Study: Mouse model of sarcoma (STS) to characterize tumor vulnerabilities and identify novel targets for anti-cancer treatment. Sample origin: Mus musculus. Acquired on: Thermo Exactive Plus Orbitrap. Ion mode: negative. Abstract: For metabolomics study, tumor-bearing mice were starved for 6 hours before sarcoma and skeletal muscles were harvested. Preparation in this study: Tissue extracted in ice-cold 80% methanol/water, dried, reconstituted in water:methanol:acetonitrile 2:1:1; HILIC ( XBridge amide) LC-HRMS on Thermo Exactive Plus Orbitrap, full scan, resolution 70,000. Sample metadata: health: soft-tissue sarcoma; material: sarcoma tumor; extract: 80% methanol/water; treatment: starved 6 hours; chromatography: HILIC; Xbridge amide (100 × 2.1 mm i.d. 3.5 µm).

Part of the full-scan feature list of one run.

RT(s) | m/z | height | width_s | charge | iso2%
226 | 174.950 | 1.5e4 | 7 | - | -
226 | 846.555 | 1.5e4 | 16 | - | -
226 | 193.072 | 1.2e4 | 10 | - | -
227 | 119.023 | 2.7e5 | 8 | - | -
227 | 201.124 | 2.2e5 | 13 | 1 | -
227 | 225.055 | 7.7e4 | 14 | - | -
227 | 284.089 | 5.9e4 | 18 | - | -
227 | 125.001 | 3.8e4 | 31 | - | -
227 | 872.570 | 3.2e4 | 14 | 1 | -
227 | 304.034 | 3.0e4 | 14 | - | -
227 | 151.061 | 2.7e4 | 16 | - | -
227 | 850.566 | 2.5e4 | 21 | 1 | -
227 | 309.039 | 1.9e4 | 14 | - | -
227 | 146.018 | 1.5e4 | 28 | - | -
227 | 133.014 | 1.5e4 | 19 | - | -
227 | 114.020 | 1.3e4 | 20 | - | -
227 | 306.049 | 1.2e4 | 9 | - | -
227 | 145.062 | 1.1e4 | 13 | - | -
228 | 173.540 | 5.8e4 | 15 | - | -
228 | 244.094 | 3.4e4 | 18 | - | -
228 | 235.109 | 3.3e4 | 14 | - | -
228 | 244.130 | 3.2e4 | 13 | - | -
228 | 116.979 | 3.2e4 | 11 | - | -
228 | 819.590 | 2.0e4 | 15 | - | -
228 | 188.076 | 2.0e4 | 11 | - | -
228 | 112.955 | 1.8e4 | 39 | - | -
228 | 293.082 | 1.3e4 | 15 | - | -
229 | 136.028 | 1.1e5 | 5 | - | -
229 | 179.056 | 4.5e4 | 55 | - | -
229 | 91.040 | 4.1e4 | 19 | - | -
229 | 343.069 | 1.6e4 | 16 | - | -
229 | 167.021 | 1.4e4 | 25 | - | -
229 | 90.509 | 1.0e4 | 9 | - | -
229 | 119.014 | 9.7e3 | 14 | - | -
231 | 117.005 | 1.9e4 | 15 | - | -
232 | 217.119 | 3.0e5 | 16 | - | -
232 | 235.063 | 4.2e4 | 14 | - | -
232 | 233.078 | 1.4e4 | 9 | - | -
232 | 262.087 | 1.2e4 | 10 | - | -
232 | 102.056 | 1.2e4 | 26 | - | -
